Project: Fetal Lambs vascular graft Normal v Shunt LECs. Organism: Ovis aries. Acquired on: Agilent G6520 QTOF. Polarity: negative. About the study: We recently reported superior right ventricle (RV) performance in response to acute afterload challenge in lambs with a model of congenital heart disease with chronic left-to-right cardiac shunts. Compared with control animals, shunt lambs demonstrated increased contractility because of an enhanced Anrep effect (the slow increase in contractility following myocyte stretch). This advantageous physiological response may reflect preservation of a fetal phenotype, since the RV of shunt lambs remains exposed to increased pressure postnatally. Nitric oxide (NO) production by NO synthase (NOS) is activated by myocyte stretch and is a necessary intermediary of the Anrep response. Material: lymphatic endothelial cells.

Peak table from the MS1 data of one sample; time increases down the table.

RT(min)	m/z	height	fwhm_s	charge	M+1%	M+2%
13.50	396.217	9.4e2	68	-	-	-
13.50	394.842	8.7e2	24	-	-	-
13.53	433.294	1.1e3	32	-	-	-
13.55	134.874	1.5e3	26	-	-	-
13.55	424.840	1.1e3	10	-	-	-
13.57	282.252	1.3e3	31	-	-	-
13.57	780.028	1.2e3	35	-	-	-
13.57	400.794	1.1e3	18	-	-	-
13.57	448.004	8.1e2	14	-	-	-
13.58	728.040	1.2e3	17	-	-	-
13.60	265.148	1.2e3	57	-	-	-
13.60	426.020	1.1e3	13	-	-	-
13.62	707.026	1.4e3	8	-	-	-
13.62	543.053	1.1e3	14	-	-	-
13.62	422.838	1.1e3	28	-	-	-
13.63	956.974	1.4e3	52	-	-	-
13.63	410.834	1.3e3	15	-	-	-
13.63	256.236	1.2e3	20	-	-	-
13.63	722.036	1.2e3	12	-	-	-
13.63	398.808	1.1e3	14	-	-	-
13.63	702.076	8.9e2	17	1	48	-
13.65	170.833	1.6e3	91	-	-	-
13.67	882.998	9.7e2	85	-	-	-
13.67	284.268	8.8e2	37	-	-	-
13.67	984.990	8.4e2	36	-	-	-
13.67	700.050	8.1e2	9	-	-	-
13.68	881.023	1.8e3	82	-	-	-
13.68	691.975	1.2e3	69	-	-	-
13.70	180.863	9.2e2	21	-	-	-
13.70	1176.239	8.2e2	30	-	-	-
13.73	156.946	1.0e3	11	-	-	-
13.73	867.005	8.7e2	38	-	-	-
13.75	252.902	1.7e3	20	-	-	-
13.75	807.992	1.3e3	25	-	-	-
13.75	426.832	9.2e2	8	-	-	-
13.75	264.929	8.7e2	24	-	-	-
13.77	433.296	1.0e3	8	-	-	-
13.77	129.092	9.0e2	12	-	-	-
13.77	396.220	8.5e2	14	-	-	-
13.78	707.002	1.7e3	9	-	-	-
13.78	171.139	1.5e3	5	-	-	-
13.78	412.821	1.3e3	34	-	-	-
13.80	766.014	9.9e2	7	-	-	-
13.80	173.958	9.7e2	11	-	-	-
13.82	908.052	1.3e3	73	-	-	-
13.82	414.812	1.2e3	31	-	-	-
13.82	172.830	1.1e3	88	-	-	-
13.83	1033.985	1.1e3	49	-	-	-
13.83	978.979	8.8e2	35	-	-	-
13.83	420.849	8.8e2	18	-	-	-
13.95	116.960	1.4e3	7	-	-	-
13.95	664.104	1.0e3	7	-	-	-
13.98	159.016	1.0e3	11	-	-	-
14.00	194.906	1.5e3	5	-	-	-
14.02	410.830	1.0e3	16	-	-	-
14.02	882.999	9.6e2	94	-	-	-
14.02	178.865	8.7e2	16	-	-	-
14.05	252.903	1.2e3	4	-	-	-
14.05	400.797	1.1e3	16	-	-	-
14.05	422.844	1.1e3	18	-	-	-
14.05	204.914	8.5e2	25	-	-	-
14.05	396.838	8.4e2	13	-	-	-
14.07	138.869	1.2e3	12	-	-	-
14.07	262.930	1.1e3	26	-	-	-
14.07	426.833	9.7e2	10	-	-	-
14.08	176.985	1.0e3	13	-	-	-
14.10	284.269	9.6e2	8	-	-	-
14.13	176.045	1.2e3	49	-	-	-
14.13	173.024	9.5e2	8	-	-	-
14.15	412.824	1.2e3	40	-	-	-
14.15	408.849	8.9e2	11	-	-	-
14.17	120.039	1.8e3	44	-	-	-
14.17	292.890	1.5e3	29	-	-	-
14.18	194.905	1.5e3	12	-	-	-
14.18	807.990	1.3e3	124	-	-	-
14.18	256.897	1.2e3	13	-	-	-
14.18	691.975	1.2e3	261	-	-	-
14.18	174.958	1.0e3	7	-	-	-
14.18	580.260	9.2e2	9	-	-	-
14.25	258.919	9.3e2	12	-	-	-
14.28	170.833	1.6e3	19	-	-	-
14.28	580.255	1.2e3	82	-	-	-
14.32	174.955	1.0e3	9	-	-	-
14.35	199.170	1.2e3	120	-	-	-
14.35	192.884	9.1e2	12	-	-	-
14.35	284.266	9.0e2	8	-	-	-
14.35	336.965	8.2e2	15	-	-	-
14.37	136.872	1.5e3	123	-	-	-
14.37	662.095	1.2e3	18	-	-	-
14.37	422.840	1.1e3	42	-	-	-
14.37	233.044	9.5e2	21	-	-	-
14.38	155.947	1.0e3	46	-	-	-
14.40	1031.981	1.5e3	45	-	-	-
14.40	402.790	8.1e2	47	-	-	-
14.42	256.900	1.2e3	7	-	-	-
14.42	258.912	8.7e2	11	-	-	-
14.45	59.014	1.8e3	184	-	-	-
14.45	256.896	1.5e3	11	-	-	-
14.45	134.964	8.1e2	5	-	-	-
14.48	168.835	9.4e2	89	-	-	-
14.48	174.958	9.1e2	12	-	-	-
14.50	1015.990	1.0e3	59	-	-	-
14.53	780.027	1.2e3	45	-	-	-
14.53	138.940	9.4e2	43	-	-	-
14.57	265.149	1.3e3	15	-	-	-
14.57	129.092	8.5e2	22	-	-	-
14.60	176.986	9.6e2	10	-	-	-
14.60	243.967	8.2e2	37	-	-	-
14.62	178.976	1.8e3	34	-	-	-
14.62	311.170	1.1e3	44	-	-	-
14.62	325.183	8.8e2	27	-	-	-
14.63	134.875	1.3e3	91	-	-	-
14.65	256.236	1.2e3	19	-	-	-
14.65	159.014	1.0e3	70	-	-	-
14.65	156.947	1.0e3	24	-	-	-
14.65	408.851	9.1e2	11	-	-	-
14.68	410.826	1.0e3	12	-	-	-
14.70	252.903	1.6e3	88	-	-	-
14.70	396.217	1.1e3	77	-	-	-
14.70	180.861	8.8e2	67	-	-	-
14.71	291.198	8.4e2	41	-	-	-
14.75	424.838	1.4e3	63	-	-	-
14.75	426.836	8.7e2	53	-	-	-
14.75	272.883	8.5e2	26	-	-	-
14.75	400.796	8.2e2	16	-	-	-
14.76	256.897	1.3e3	17	-	-	-
14.76	236.997	8.9e2	40	-	-	-
14.78	143.107	1.7e3	116	-	-	-
14.78	445.188	8.7e2	6	-	-	-
14.80	252.906	1.2e3	7	-	-	-
14.85	282.252	1.4e3	117	-	-	-
14.90	171.138	1.7e3	66	-	-	-
14.90	116.954	1.5e3	51	-	-	-
14.90	284.267	1.0e3	35	-	-	-
14.93	173.024	1.2e3	23	-	-	-
14.93	192.886	1.1e3	25	-	-	-
14.93	396.839	8.1e2	26	-	-	-
14.95	233.923	9.7e2	37	-	-	-
14.95	192.890	8.5e2	11	-	-	-
14.96	412.823	1.1e3	19	-	-	-
14.96	410.836	1.0e3	54	-	-	-
14.96	300.992	8.1e2	28	-	-	-
14.98	1033.985	9.0e2	225	-	-	-
14.98	291.199	8.7e2	25	-	-	-
15.00	254.903	1.4e3	12	-	-	-
15.00	420.846	9.6e2	12	-	-	-
15.00	400.793	8.9e2	15	-	-	-
15.03	235.181	9.6e2	27	-	-	-
15.05	414.811	1.2e3	51	-	-	-
15.05	416.803	9.2e2	10	-	-	-
15.06	174.955	1.3e3	11	-	-	-
15.06	134.963	9.8e2	16	-	-	-
15.08	141.016	1.7e3	115	-	-	-
15.08	178.975	1.6e3	10	-	-	-
15.08	258.919	1.1e3	19	-	-	-
15.11	310.903	1.2e3	21	-	-	-
15.11	135.969	8.9e2	42	-	-	-
15.13	233.924	9.1e2	43	-	-	-
15.13	194.985	8.4e2	13	-	-	-
15.21	424.840	9.1e2	4	-	-	-
15.25	258.913	1.1e3	5	-	-	-
15.26	311.169	8.3e2	12	-	-	-
15.30	227.202	1.0e3	91	-	-	-
15.31	155.946	1.3e3	68	-	-	-
15.31	410.846	1.3e3	35	-	-	-
15.33	256.896	1.3e3	19	-	-	-
15.33	286.911	1.2e3	22	-	-	-
15.33	176.979	8.4e2	11	-	-	-
15.35	174.956	1.1e3	19	-	-	-
15.35	236.998	8.2e2	6	-	-	-
15.38	234.921	9.9e2	70	-	-	-
15.38	352.854	9.6e2	64	-	-	-
15.38	284.265	8.8e2	10	-	-	-
15.40	173.958	1.4e3	102	-	-	-
15.40	1015.990	8.9e2	34	-	-	-
15.40	978.977	8.7e2	109	-	-	-
15.41	311.174	1.0e3	17	-	-	-
15.41	410.837	8.7e2	13	-	-	-
15.43	284.267	8.7e2	39	-	-	-
15.43	396.843	8.1e2	26	-	-	-
15.45	309.101	1.7e3	19	-	-	-
15.45	325.184	1.1e3	25	-	-	-
15.45	412.824	9.7e2	17	-	-	-
15.45	581.367	8.2e2	21	-	-	-
15.46	172.831	9.6e2	14	-	-	-
15.46	276.946	8.7e2	20	-	-	-
15.48	429.243	8.7e2	9	-	-	-
15.50	265.148	1.6e3	62	-	-	-
15.51	310.900	1.0e3	41	-	-	-
15.53	412.832	1.0e3	7	-	-	-
15.53	201.111	8.4e2	5	-	-	-
15.55	433.294	1.7e3	138	-	-	-
15.55	305.216	9.2e2	16	-	-	-
15.55	209.005	9.0e2	70	-	-	-
15.58	396.217	9.0e2	20	-	-	-
15.60	325.178	1.2e3	11	-	-	-
15.61	235.180	8.5e2	51	-	-	-
15.63	192.886	1.1e3	21	-	-	-
15.63	410.837	9.6e2	8	-	-	-
15.63	168.835	8.4e2	13	-	-	-
